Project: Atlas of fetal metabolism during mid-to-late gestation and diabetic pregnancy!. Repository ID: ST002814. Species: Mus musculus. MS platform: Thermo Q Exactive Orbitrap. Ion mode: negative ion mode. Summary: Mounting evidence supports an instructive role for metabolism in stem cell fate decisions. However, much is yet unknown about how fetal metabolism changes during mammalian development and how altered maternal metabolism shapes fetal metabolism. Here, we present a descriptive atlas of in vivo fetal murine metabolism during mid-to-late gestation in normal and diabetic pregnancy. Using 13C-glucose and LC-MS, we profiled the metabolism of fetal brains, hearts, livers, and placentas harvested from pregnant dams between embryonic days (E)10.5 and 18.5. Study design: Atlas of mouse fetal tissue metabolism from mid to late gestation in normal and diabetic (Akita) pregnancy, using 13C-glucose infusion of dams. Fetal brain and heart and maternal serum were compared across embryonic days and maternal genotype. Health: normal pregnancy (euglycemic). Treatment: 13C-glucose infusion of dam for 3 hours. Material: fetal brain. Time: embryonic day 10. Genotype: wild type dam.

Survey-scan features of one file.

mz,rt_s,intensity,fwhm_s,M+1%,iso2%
370.9890,582,6.8e4,20,-,-
133.0323,582,6.8e4,20,-,-
625.9444,582,6.8e4,27,-,-
134.9868,582,6.6e4,33,-,-
134.0356,582,6.4e4,20,-,-
275.0193,582,5.8e4,16,-,-
319.0428,582,3.7e4,30,-,-
371.9923,582,3.4e4,13,-,-
365.0599,582,2.5e4,13,-,-
647.9158,582,2.1e4,27,-,-
184.9890,582,2.0e4,33,-,-
159.0652,582,2.0e4,401,-,-
745.8945,582,1.9e4,30,-,-
228.9959,582,1.9e4,34,-,-
457.9853,582,1.6e4,13,-,-
278.2484,582,1.2e4,51,-,-
265.0422,585,2.4e5,16,-,-
356.9987,585,1.9e5,16,35,27
260.0253,585,1.8e5,16,-,-
262.0321,585,1.6e5,16,-,-
261.0287,585,1.3e5,20,-,-
393.0070,585,1.0e5,20,-,-
198.9874,585,9.6e4,23,-,-
236.9019,585,9.6e4,58,-,-
363.0190,585,8.5e4,16,-,-
360.0088,585,7.0e4,16,-,-
263.0353,585,5.7e4,16,-,-
264.0388,585,4.9e4,16,-,-
364.9575,585,4.4e4,30,-,-
454.9752,585,4.1e4,20,-,-
742.0674,585,3.7e4,20,-,-
332.9793,585,3.3e4,20,-,-
467.0433,585,3.2e4,13,-,-
154.9972,585,2.6e4,16,-,-
460.9956,585,2.2e4,13,-,-
241.0589,588,2.0e5,30,6,-
187.9946,588,1.5e5,31,-,-
282.9621,588,5.0e4,31,-,-
272.9234,588,4.9e4,51,-,-
396.0164,588,4.5e4,20,-,-
135.0713,588,4.0e4,40,-,-
255.9122,588,3.4e4,58,-,-
339.0354,588,2.9e4,34,-,-
332.8898,588,2.8e4,37,-,-
388.9650,588,1.9e4,24,-,-
310.9877,588,1.6e4,27,-,-
156.9350,588,1.2e4,41,-,-
114.0183,588,1.1e4,41,-,-
274.1405,592,1.2e5,20,14,-
225.0144,592,4.3e4,24,-,-
302.1464,592,4.2e4,17,-,-
372.1168,592,2.8e4,17,-,-
155.0085,592,2.8e4,20,-,-
349.0536,592,2.8e4,27,-,-
215.0554,592,1.8e4,34,-,-
342.9285,592,1.6e4,17,-,-
315.8788,592,1.3e4,21,-,-
285.0724,595,2.5e5,17,12,-
461.0262,595,1.1e5,17,17,-
151.0367,595,8.9e4,17,-,-
443.0157,595,6.0e4,17,-,-
454.8376,595,4.8e4,54,-,-
489.0753,595,4.8e4,17,-,-
511.1040,595,4.3e4,14,-,-
362.9969,595,3.8e4,14,-,-
130.0315,595,3.6e4,17,-,-
423.0416,595,3.2e4,14,-,-
325.0647,595,3.0e4,14,-,-
285.9721,595,2.7e4,27,-,-
252.9514,595,2.5e4,14,-,-
154.9738,598,1.1e5,21,-,-
402.0101,598,7.2e4,21,-,-
182.8994,598,7.0e4,17,-,-
326.9804,598,5.3e4,17,-,-
434.8632,598,5.3e4,57,-,-
118.9972,598,5.0e4,38,-,-
96.9436,598,4.4e4,17,-,-
149.0078,598,3.9e4,24,-,-
254.8749,598,2.8e4,132,-,-
136.0140,598,2.5e4,17,-,-
262.9624,598,2.4e4,24,-,-
434.8504,598,2.0e4,31,-,-
156.9805,598,1.7e4,14,-,-
232.9519,598,1.7e4,14,-,-
374.8454,598,1.5e4,17,-,-
479.0368,598,1.4e4,14,-,-
234.9254,598,1.4e4,34,-,-
173.0443,598,1.1e4,34,-,-
221.1814,598,1.1e4,83,-,-
314.8796,602,1.3e5,37,-,-
201.1348,602,1.0e5,21,-,-
288.0833,602,9.3e4,21,-,-
336.8867,602,8.5e4,40,-,-
182.0086,602,7.4e4,21,-,-
238.9098,602,5.3e4,48,-,-
220.8989,602,4.4e4,38,-,-
356.8609,602,4.4e4,54,-,-
276.8947,602,3.6e4,37,-,-
358.8862,602,3.2e4,44,-,-
260.8919,602,3.1e4,31,-,-
